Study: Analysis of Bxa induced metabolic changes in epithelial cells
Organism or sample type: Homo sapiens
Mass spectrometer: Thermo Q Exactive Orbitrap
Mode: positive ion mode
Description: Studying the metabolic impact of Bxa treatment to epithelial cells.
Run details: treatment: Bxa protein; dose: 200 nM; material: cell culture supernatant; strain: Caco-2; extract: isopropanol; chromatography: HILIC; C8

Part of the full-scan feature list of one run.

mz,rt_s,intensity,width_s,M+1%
627.535,299,2.6e4,3,39
184.060,299,2.1e4,26,-
118.065,300,9.1e4,2,-
215.089,300,2.0e4,13,-
776.573,301,2.9e4,11,41
540.447,301,2.7e4,36,-
424.364,301,2.7e4,46,-
302.071,301,2.2e4,13,-
265.103,301,1.8e4,9,-
320.134,301,5.7e4,8,19
100.076,301,4.5e4,47,-
223.081,302,2.1e4,12,-
144.982,303,9.4e4,6,-
438.379,303,5.1e4,54,-
549.508,303,1.8e4,10,-
353.117,303,3.8e4,11,-
363.101,304,2.0e4,7,-
268.104,304,1.4e5,6,12
391.102,304,7.9e4,14,-
214.097,304,1.8e4,2,-
449.149,305,4.8e4,3,25
466.176,305,1.4e5,3,21
471.131,305,1.9e4,3,-
136.062,305,4.6e4,6,-
320.097,305,4.6e4,7,13
383.116,306,8.2e4,26,-
404.097,306,6.3e4,8,11
204.056,306,5.2e4,28,-
226.180,306,3.5e4,34,-
452.395,306,2.0e4,51,-
425.138,307,8.8e4,9,24
215.089,307,1.9e4,23,-
260.074,308,3.0e4,10,-
483.377,308,4.2e4,4,62
166.072,310,1.2e5,6,-
307.027,310,7.8e4,18,-
301.205,310,3.6e4,8,-
284.179,310,2.3e4,7,-
680.481,310,2.1e4,41,46
328.233,310,2.1e4,7,-
283.175,311,1.8e5,8,-
223.988,311,4.5e4,66,-
305.157,311,2.6e4,8,-
306.030,311,2.2e4,17,-
147.076,311,2.0e4,26,-
537.152,311,2.0e4,11,-
200.972,311,2.2e4,62,-
419.317,311,2.1e4,9,-
469.361,311,1.8e4,3,-
214.095,311,1.8e4,8,-
400.254,312,1.8e4,40,-
257.075,312,1.7e5,8,8
260.113,312,2.5e4,6,-
280.150,312,2.4e4,7,-
113.964,313,1.6e5,3,-
159.969,313,9.9e4,4,-
131.930,313,8.1e4,6,-
184.986,313,7.3e4,1,-
174.953,313,7.3e4,3,-
139.988,313,5.4e4,1,-
154.990,313,3.8e4,1,-
233.982,313,3.6e4,2,-
98.512,313,3.6e4,2,-
174.957,313,3.3e4,1,-
97.969,313,3.1e4,2,-
139.963,313,3.0e4,6,-
186.981,313,2.7e4,1,-
149.940,313,2.7e4,3,-
205.928,313,2.6e4,2,-
143.959,313,2.5e4,2,-
287.889,313,2.3e4,4,-
90.507,313,2.2e4,1,-
142.962,313,1.9e4,4,-
140.996,313,1.8e4,1,-
160.062,314,2.5e4,4,-
166.097,314,1.8e4,43,-
709.515,314,2.1e4,22,-
368.095,314,4.4e4,3,25
123.080,314,1.9e4,41,-
250.988,315,9.1e4,45,-
384.115,315,6.1e4,9,19
229.199,315,2.3e4,34,-
244.191,315,3.8e4,35,-
158.118,315,3.3e4,80,-
214.084,316,1.7e4,3,-
466.317,316,3.3e4,5,-
233.063,316,6.8e4,10,-
576.535,317,7.1e4,20,42
455.346,317,2.8e4,4,55
125.071,317,2.3e4,30,-
374.171,317,5.4e4,28,-
584.474,317,1.7e4,55,-
228.196,317,1.6e5,40,-
399.251,317,8.1e4,48,-
338.212,317,4.9e4,3,28
708.512,317,4.5e4,24,-
271.093,317,3.2e4,6,-
212.103,317,2.0e4,6,-
257.113,318,1.4e5,5,12
165.113,318,4.6e4,45,-
505.390,318,6.0e4,4,67
448.840,318,2.1e4,9,-
318.191,319,2.0e4,34,-
227.175,319,2.0e4,5,-
391.285,319,2.9e4,61,-
100.112,319,1.8e4,54,-
214.083,319,1.8e4,10,-
448.338,319,4.4e4,10,-
551.632,320,4.4e4,5,20
197.173,320,3.1e4,77,-
346.223,320,1.7e4,23,-
281.096,321,5.1e4,7,15
166.072,321,4.1e4,8,-
444.309,321,1.7e4,31,-
80.948,321,1.8e4,20,-
550.629,322,9.3e4,5,-
296.046,322,5.9e4,27,-
331.109,322,3.8e4,9,-
522.598,322,6.2e4,5,46
441.330,322,4.7e4,9,41
320.097,322,4.0e4,4,14
273.254,322,3.4e4,20,-
491.375,322,2.5e4,3,69
306.081,322,2.2e4,4,-
394.353,322,2.1e4,46,-
265.004,323,2.6e4,46,-
146.980,324,1.1e5,42,-
97.969,324,2.7e4,2,-
516.173,324,1.7e4,8,-
113.964,324,1.7e5,2,-
172.956,324,1.6e5,2,3
159.969,324,1.1e5,2,-
89.507,324,1.1e5,2,-
131.930,324,5.8e4,2,-
287.889,324,4.9e4,2,-
139.988,324,4.0e4,2,-
154.990,324,3.3e4,2,-
139.963,324,2.5e4,2,-
140.962,324,2.5e4,2,-
138.995,324,2.3e4,3,-
186.981,324,2.3e4,2,-
277.860,324,2.2e4,2,-
203.931,324,2.2e4,2,-
98.512,324,2.1e4,2,-
149.940,324,2.1e4,2,-
494.566,324,2.5e4,5,38
189.094,325,1.2e5,2,-
201.984,325,4.7e4,8,-
245.074,325,2.9e4,12,-
205.062,325,2.9e4,3,-
393.118,325,2.6e4,7,-
204.087,325,4.7e4,4,-
158.096,325,2.9e4,11,-
515.170,325,7.0e4,8,-
652.515,326,2.0e4,3,47
666.640,326,1.9e4,4,45
189.094,326,1.5e5,2,-
221.042,326,3.1e4,12,-
638.608,326,2.3e4,6,48
309.042,326,2.0e4,8,-
477.359,327,2.6e4,3,58
107.070,327,1.9e4,62,-
204.087,327,5.7e4,3,-
426.158,327,2.9e4,6,-
395.133,327,2.9e4,12,-
312.130,328,1.2e5,4,14
527.403,328,6.7e4,3,66
387.148,328,5.4e4,10,16
334.112,328,3.4e4,5,-
470.351,329,3.4e4,6,46
189.094,329,1.6e5,5,7
207.072,329,7.6e4,12,-
183.086,329,2.3e4,10,-
274.979,329,2.3e4,9,-
144.982,330,1.7e5,6,-
152.057,330,2.7e4,7,-
278.009,330,1.8e4,12,-
226.082,330,1.9e5,4,9
155.054,330,4.8e4,4,-
248.064,330,9.9e4,4,9
454.184,330,5.3e4,3,33
174.039,330,4.7e4,4,-
283.011,331,1.5e5,11,-
113.964,331,1.3e5,6,-
272.982,331,9.5e4,12,-
287.889,331,3.6e4,3,-
274.983,331,2.5e4,11,-
112.050,331,3.2e4,5,-
278.032,331,2.3e4,9,-
380.165,332,6.6e4,3,26
463.343,332,3.1e4,6,54
513.388,332,3.1e4,3,53
186.076,332,2.9e4,11,-
494.812,332,2.1e4,2,-
260.053,332,1.7e4,9,-
344.228,333,1.8e5,7,15
204.087,333,6.9e4,5,-
222.097,333,4.7e4,11,-
245.083,333,5.0e4,12,-
267.155,333,3.4e4,6,-
